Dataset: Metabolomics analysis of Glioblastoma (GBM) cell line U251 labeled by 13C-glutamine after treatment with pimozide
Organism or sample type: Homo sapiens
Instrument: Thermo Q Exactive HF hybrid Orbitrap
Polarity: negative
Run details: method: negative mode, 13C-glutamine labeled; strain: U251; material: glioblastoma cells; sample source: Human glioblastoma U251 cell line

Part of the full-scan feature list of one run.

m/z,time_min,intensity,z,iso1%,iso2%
164.072,5.81,2.6e7,1,10,1
149.008,5.81,2.2e6,-,-,-
259.815,5.86,6.6e6,-,-,-
172.842,5.86,1.3e6,-,-,-
195.811,5.86,3.8e7,-,-,-
193.816,5.86,2.2e6,-,-,-
174.840,5.86,1.2e6,-,-,-
197.808,5.86,4.5e7,-,-,-
199.805,5.86,2.1e7,1,2,21
130.087,5.92,9.3e6,1,6,-
226.985,5.92,1.4e6,-,-,-
192.034,5.95,2.1e6,1,6,-
255.822,5.98,1.9e7,-,-,-
258.818,5.98,1.3e6,-,-,-
257.819,5.99,1.8e7,-,-,-
256.822,5.99,1.3e6,-,-,-
203.082,6.01,4.8e6,1,12,1
231.931,6.02,1.4e6,-,-,-
130.087,6.06,7.8e6,1,7,-
149.008,6.06,2.6e6,-,-,-
147.012,6.06,2.4e6,-,-,-
256.059,6.10,1.6e6,1,9,32
255.822,6.10,1.9e7,-,-,-
257.819,6.10,1.8e7,-,-,-
256.822,6.10,1.4e6,-,-,-
253.826,6.10,1.2e6,-,-,-
259.815,6.11,6.4e6,-,-,-
258.818,6.11,1.3e6,-,-,-
179.841,6.15,1.3e6,-,-,-
148.044,6.17,3.9e6,1,5,5
197.808,6.18,1.2e8,-,-,-
195.811,6.18,1.0e8,-,-,-
199.805,6.18,5.6e7,1,2,21
198.808,6.18,2.5e6,-,-,-
193.816,6.19,5.9e6,-,-,-
196.811,6.19,2.0e6,-,-,-
133.014,6.19,2.8e7,1,4,1
172.842,6.19,5.0e6,-,-,-
174.839,6.19,4.8e6,-,-,-
176.837,6.19,1.6e6,-,-,-
115.004,6.19,1.5e6,-,-,-
191.020,6.19,1.2e6,-,-,-
174.041,6.19,2.0e7,1,7,1
226.985,6.19,3.5e6,-,-,-
318.061,6.19,1.4e6,1,13,33
203.067,6.20,1.2e6,-,-,-
262.962,6.20,1.2e6,1,18,14
219.077,6.27,2.0e6,1,13,-
354.150,6.29,1.4e6,1,21,62
611.145,6.29,1.4e6,1,28,-
168.067,6.36,1.2e7,1,8,-
217.029,6.36,1.3e6,-,-,-
215.033,6.36,4.0e6,-,-,-
204.043,6.36,3.4e6,1,8,36
211.930,6.36,1.6e6,-,-,-
224.989,6.37,4.6e6,-,-,-
288.907,6.37,3.8e6,-,-,-
155.866,6.37,3.6e6,-,-,-
286.911,6.37,3.5e6,-,-,-
153.869,6.37,5.4e6,-,-,-
208.934,6.38,2.7e7,-,-,-
210.931,6.38,1.7e7,-,-,-
256.059,6.40,6.9e6,-,-,-
258.056,6.40,2.1e6,-,-,-
191.020,6.42,1.2e6,-,-,-
160.842,6.42,5.2e7,-,-,-
162.839,6.42,4.8e7,-,-,-
164.836,6.42,1.6e7,-,-,-
218.067,6.42,1.3e7,1,8,1
192.033,6.42,1.1e7,1,7,1
188.056,6.42,9.6e6,-,-,-
260.965,6.42,6.7e6,1,12,44
226.985,6.42,6.4e6,-,-,-
212.927,6.42,3.6e6,-,-,-
302.966,6.42,3.2e6,1,18,48
158.847,6.42,3.1e6,-,-,-
174.954,6.42,2.2e6,-,-,-
147.030,6.42,2.0e6,-,-,-
135.895,6.42,1.9e6,-,-,-
338.943,6.42,1.5e6,1,15,47
290.904,6.42,1.4e6,-,-,-
134.895,6.43,1.7e7,-,-,-
136.892,6.43,5.6e6,-,-,-
130.957,6.43,1.4e6,-,-,-
114.056,6.43,1.2e6,1,5,-
161.842,6.43,1.2e6,-,-,-
194.906,6.44,1.8e6,-,-,-
166.833,6.45,1.7e6,-,-,-
209.934,6.46,2.6e6,-,-,-
145.014,6.46,1.0e7,1,6,-
101.024,6.46,2.3e6,1,7,-
94.925,6.47,3.2e6,-,-,-
92.928,6.47,4.5e6,-,-,-
182.988,6.47,1.3e6,-,-,-
217.048,6.48,9.0e6,1,7,32
172.958,6.48,1.6e6,-,-,-
80.975,6.49,1.2e6,-,-,-
108.902,6.53,1.5e6,-,-,-
212.023,6.55,1.8e6,1,4,3
174.041,6.55,3.4e7,1,7,-
197.808,6.55,1.1e8,-,-,-
195.811,6.55,9.2e7,-,-,-
199.805,6.55,5.1e7,1,2,21
193.815,6.55,5.4e6,-,-,-
174.839,6.55,4.5e6,-,-,-
172.842,6.55,4.4e6,-,-,-
198.808,6.55,2.4e6,-,-,-
196.811,6.55,1.7e6,-,-,-
176.837,6.55,1.4e6,-,-,-
255.822,6.57,2.6e7,-,-,-
257.819,6.57,2.5e7,-,-,-
259.815,6.57,8.9e6,-,-,-
258.818,6.57,1.7e6,-,-,-
261.812,6.57,1.2e6,1,6,-
253.826,6.58,1.6e6,-,-,-
219.845,6.58,1.2e6,-,-,-
256.822,6.58,1.9e6,-,-,-
149.007,6.62,2.2e6,1,3,4
180.067,6.62,2.4e7,1,10,1
215.032,6.62,2.9e6,-,-,-
226.985,6.62,2.4e6,-,-,-
152.996,6.66,2.5e6,-,-,-
120.012,6.68,1.7e6,1,3,5
134.865,6.70,1.9e6,-,-,-
132.868,6.70,1.8e6,-,-,-
135.030,6.75,6.5e6,1,5,-
133.014,6.78,1.2e8,1,4,1
115.004,6.78,6.3e6,1,5,-
140.986,6.80,5.0e6,-,-,-
208.934,6.82,4.6e6,-,-,-
210.931,6.82,2.1e6,-,-,-
61.988,6.82,1.8e6,-,-,-
286.911,6.82,1.4e6,-,-,-
172.958,6.83,1.8e6,-,-,-
198.049,6.85,3.6e6,1,5,-
263.096,6.85,2.9e6,1,12,4
130.062,6.85,2.9e6,1,4,-
88.040,6.85,2.2e6,1,3,-
214.023,6.85,1.9e6,1,5,8
128.959,6.86,6.5e7,1,2,7
378.885,6.86,3.3e6,1,7,22
364.869,6.86,3.2e6,1,6,22
296.882,6.86,2.5e6,-,-,-
310.897,6.86,1.6e6,1,6,22
212.921,6.86,1.5e6,-,-,-
392.900,6.86,1.4e6,-,-,-
462.846,6.86,1.2e6,-,-,-
142.975,6.86,1.4e7,1,3,8
280.908,6.86,7.2e6,1,5,14
362.911,6.86,6.7e6,1,8,15
348.895,6.86,6.2e6,1,5,14
196.947,6.86,5.4e6,1,3,7
294.923,6.86,5.3e6,1,6,15
210.962,6.86,3.0e6,1,6,7
446.872,6.86,2.9e6,1,8,23
376.926,6.86,2.9e6,1,9,15
514.859,6.86,2.2e6,1,10,25
432.856,6.86,2.2e6,1,6,23
528.874,6.86,1.7e6,1,10,23
460.887,6.86,1.7e6,1,9,24
308.939,6.86,1.5e6,1,3,16
530.833,6.86,1.4e6,1,12,29
500.843,6.86,1.2e6,-,-,-
264.934,6.86,1.1e7,1,5,8
278.949,6.86,9.4e6,1,5,-
430.898,6.86,3.8e6,1,9,18
416.883,6.86,2.7e6,1,9,16
292.965,6.86,2.6e6,1,8,7
498.885,6.86,2.4e6,1,10,18
444.914,6.86,2.3e6,1,10,17
512.901,6.86,1.9e6,1,13,16
484.870,6.86,1.2e6,1,5,18
346.937,6.87,7.9e6,1,7,8
332.921,6.87,6.3e6,1,6,8
360.952,6.87,3.8e6,1,8,8
400.909,6.87,2.5e6,1,10,10
566.872,6.87,1.2e6,1,15,13
580.888,6.87,1.2e6,1,9,13
112.986,6.87,2.0e8,1,2,1
180.973,6.87,1.3e7,1,4,1
248.960,6.87,1.3e7,1,5,2
262.975,6.87,1.1e7,1,6,-
414.924,6.87,3.9e6,1,10,9
276.991,6.87,3.4e6,-,-,-
344.979,6.87,3.2e6,1,7,-
428.940,6.87,2.5e6,1,8,7
482.911,6.87,2.2e6,1,11,10
496.927,6.87,2.0e6,1,10,9
330.963,6.87,6.4e6,1,7,3
316.947,6.87,5.2e6,1,5,-
398.950,6.87,2.4e6,1,8,-
412.966,6.87,1.6e6,1,10,-
384.935,6.87,1.4e6,-,-,-
124.007,6.91,8.2e6,1,2,4
191.995,6.91,2.0e6,1,2,5
186.038,6.92,1.6e7,1,6,1
118.051,6.92,1.4e7,1,5,-
254.025,6.92,2.3e6,1,8,-
200.054,6.92,1.9e6,1,7,-
322.013,6.92,1.5e6,1,8,-
128.004,6.98,1.6e6,-,-,-
281.036,7.01,5.2e6,-,-,-
349.024,7.01,3.1e6,1,10,-
363.039,7.01,1.7e6,1,12,-
146.065,7.01,1.5e6,1,13,-
417.011,7.01,1.2e6,-,-,-
213.049,7.01,1.8e7,1,7,1
145.062,7.01,2.7e7,-,-,-
227.065,7.01,2.3e6,1,10,-
295.052,7.01,2.1e6,1,10,-
431.026,7.01,1.3e6,1,12,-
141.017,7.02,4.2e6,-,-,-
194.988,7.02,7.9e6,1,5,-
127.001,7.03,5.0e7,-,-,-
209.004,7.03,1.8e6,-,-,-
248.960,7.03,1.6e7,1,4,-
262.975,7.03,1.4e7,1,6,-
330.963,7.03,1.1e7,1,7,2
316.947,7.03,8.3e6,-,-,-
344.979,7.03,5.5e6,-,-,-
398.950,7.03,5.2e6,-,-,-
276.991,7.03,4.6e6,-,-,-
412.966,7.03,3.6e6,1,10,-
384.935,7.03,2.9e6,1,7,2
466.937,7.03,2.5e6,1,10,-
480.953,7.03,2.4e6,-,-,-
426.981,7.03,1.5e6,-,-,-
358.994,7.03,1.4e6,-,-,-
494.968,7.03,1.3e6,1,11,-
548.940,7.03,1.2e6,-,-,-
160.061,7.10,1.3e6,-,-,-
306.076,7.14,2.7e7,1,12,4
328.058,7.14,1.7e7,1,11,4
396.045,7.14,7.4e6,1,14,5
418.027,7.14,1.9e6,1,14,6
410.061,7.14,1.6e6,1,14,4
464.032,7.15,1.6e6,1,15,-
179.056,7.17,8.0e6,1,7,-
225.061,7.18,2.8e7,1,8,2
239.077,7.18,4.0e6,1,9,1
172.023,7.24,9.5e6,1,4,1
186.038,7.25,1.3e6,-,-,-
304.002,7.25,3.2e6,1,8,1
104.035,7.25,2.6e7,1,3,1
236.015,7.25,1.2e7,1,7,2
231.059,7.25,3.9e6,1,6,-
284.098,7.25,2.6e6,1,11,-
168.028,7.26,1.2e7,1,5,-
146.046,7.26,1.7e8,1,5,1
214.033,7.26,1.9e7,1,7,-
128.035,7.26,1.3e7,1,5,-
102.056,7.26,1.1e7,1,4,-
315.080,7.26,9.5e6,1,12,3
337.062,7.26,5.6e6,1,11,1
359.044,7.26,2.6e6,1,13,-
251.989,7.26,2.4e6,-,-,-
228.049,7.26,2.1e6,1,9,-
273.070,7.26,2.0e6,1,12,-
250.030,7.26,1.2e6,-,-,-
149.007,7.28,1.6e6,-,-,-
214.048,7.35,2.0e6,1,7,2
320.062,7.38,3.8e6,1,12,3
342.044,7.38,1.6e6,1,12,2
221.999,7.42,1.9e6,1,5,1
132.030,7.42,2.8e7,1,4,1
200.017,7.42,2.7e6,-,-,-
228.064,7.43,2.2e6,1,7,1
85.004,7.52,7.8e6,1,2,-
210.028,7.52,5.3e6,1,4,1
232.010,7.52,2.4e6,1,4,1
606.073,7.65,7.0e6,1,21,5
628.056,7.65,1.6e6,1,20,5
333.059,7.65,1.3e6,1,10,3
167.018,7.65,1.2e6,-,-,-
149.007,7.66,4.6e6,-,-,-
147.012,7.66,2.6e6,-,-,-
172.958,7.69,2.7e6,-,-,-
208.934,7.71,1.7e6,-,-,-
189.051,7.72,1.3e6,1,7,-
133.014,7.72,9.1e6,1,4,1
247.057,7.72,2.3e6,1,8,-
275.124,7.72,1.9e6,1,11,-
138.985,7.72,1.9e6,1,4,-
166.975,7.73,1.5e6,1,4,-
164.957,7.73,7.5e6,-,-,-
180.931,7.73,1.2e6,-,-,-
178.973,7.73,1.2e6,-,-,-
96.970,7.75,1.1e8,-,-,-
176.936,7.75,1.9e7,-,-,-
78.959,7.75,1.1e7,-,-,-
216.928,7.75,7.2e6,-,-,-
314.905,7.75,3.9e6,-,-,-
198.918,7.75,1.8e6,-,-,-
412.881,7.75,1.6e6,-,-,-
232.902,7.75,1.6e6,-,-,-
194.946,7.75,3.3e7,1,0,-
292.923,7.75,7.0e6,-,-,-
174.947,7.75,2.9e6,-,-,-
254.913,7.76,2.1e6,-,-,-
184.985,7.76,5.5e6,1,4,1
196.895,7.76,1.2e6,-,-,-
565.047,7.77,3.5e6,1,19,5
191.020,7.81,2.1e7,1,7,4
133.014,7.81,9.1e6,1,5,1
208.934,7.82,2.5e6,-,-,-
221.060,7.87,3.3e6,-,-,-
140.986,7.91,2.3e6,-,-,-
611.144,8.00,2.1e6,1,25,13
275.017,8.00,2.2e6,1,7,2
149.007,8.01,5.7e6,1,3,1
167.018,8.01,1.4e6,-,-,-
208.934,8.05,4.1e6,-,-,-
210.931,8.05,1.7e6,-,-,-
184.985,8.06,1.6e6,1,4,-
96.960,8.07,6.2e7,1,0,4
174.937,8.07,6.5e6,-,-,-
191.020,8.07,1.7e7,1,7,4
226.985,8.08,2.6e6,-,-,-
133.014,8.09,6.9e6,1,5,-
61.988,8.09,2.1e6,-,-,-
210.931,8.09,2.0e6,-,-,-
208.934,8.10,4.6e6,-,-,-
338.988,8.40,5.4e6,1,7,3
145.098,8.58,3.3e6,1,6,-
154.062,8.67,1.7e7,1,6,-
173.104,8.71,6.2e6,1,6,-
505.987,9.07,2.4e6,1,13,3
191.020,9.10,8.2e6,1,7,4
664.117,9.10,1.3e6,1,29,6
133.014,9.11,1.8e6,1,5,1
226.985,9.12,4.2e6,-,-,-
216.087,9.12,1.4e6,1,10,1
208.934,9.25,3.5e6,-,-,-
210.931,9.25,1.8e6,-,-,-
164.072,9.38,1.4e7,1,10,1
172.958,9.38,1.7e6,-,-,-
228.980,9.41,1.6e6,-,-,-
189.039,9.45,2.2e6,1,6,-
131.035,9.50,3.2e6,1,5,-
98.972,9.83,2.6e6,-,-,-
437.213,10.09,2.9e7,1,20,4
218.103,10.10,6.7e7,1,10,-
254.080,10.10,4.2e6,1,11,31
330.101,10.10,2.4e6,1,20,12
348.111,10.10,1.2e6,1,19,54
281.098,10.10,1.2e6,1,12,2
202.987,10.15,1.6e6,-,-,-
188.972,10.20,2.0e6,-,-,-
208.934,10.33,2.4e6,-,-,-
171.009,10.35,5.6e6,-,-,-
209.045,10.35,2.4e6,1,9,-
169.014,10.35,4.7e6,-,-,-
210.931,10.35,1.5e6,-,-,-
158.978,10.80,1.9e6,-,-,-
203.082,10.84,3.1e6,1,12,1
187.010,10.86,6.5e6,-,-,-
172.994,10.86,6.6e6,-,-,-
201.025,10.88,1.8e6,-,-,-
61.988,10.94,1.9e6,-,-,-
190.054,11.19,1.6e6,1,8,-
145.051,11.69,3.0e6,1,7,-
165.019,12.01,1.3e7,1,9,-
121.029,12.01,3.2e6,1,7,-
228.980,12.22,1.6e6,-,-,-
299.022,12.22,1.5e6,-,-,-
149.008,12.23,1.6e7,1,2,3
167.018,12.23,3.6e6,-,-,-
147.012,12.23,6.6e6,1,2,-
226.985,12.23,3.3e6,-,-,-
208.934,12.30,1.2e6,-,-,-
252.087,12.88,1.4e6,-,-,-
160.842,12.99,3.6e6,1,2,90
159.066,13.35,3.0e6,1,7,1
173.082,13.82,2.0e6,1,9,1
179.035,14.06,1.7e6,1,10,1
171.066,14.30,1.3e6,1,9,-
173.082,14.88,2.7e6,1,9,1
187.098,15.43,4.1e6,1,10,-
214.145,15.98,2.9e6,1,12,1
201.113,16.37,1.7e6,1,11,1
228.160,16.63,2.5e6,1,13,1
209.085,17.11,1.4e6,1,9,4
242.176,17.14,1.3e7,1,14,1
246.981,17.34,1.2e6,-,-,-
264.991,17.49,3.8e6,1,6,-
296.998,17.58,1.4e6,1,7,-
221.082,17.75,1.3e6,1,12,1
251.092,17.85,1.9e6,1,16,-
256.985,17.91,1.5e6,1,7,-
193.087,17.93,2.0e6,1,12,-
314.988,18.11,1.6e6,1,7,-
253.144,18.13,3.9e6,1,15,2
239.129,18.79,1.5e6,1,14,-
194.082,18.88,2.1e7,1,11,1
208.098,19.14,4.9e6,-,-,-
253.083,19.30,2.3e7,1,12,1
250.144,20.39,2.0e6,1,16,2
115.921,21.80,1.1e7,1,11,-
100.934,21.80,3.1e7,-,-,-
101.934,21.80,3.5e6,-,-,-
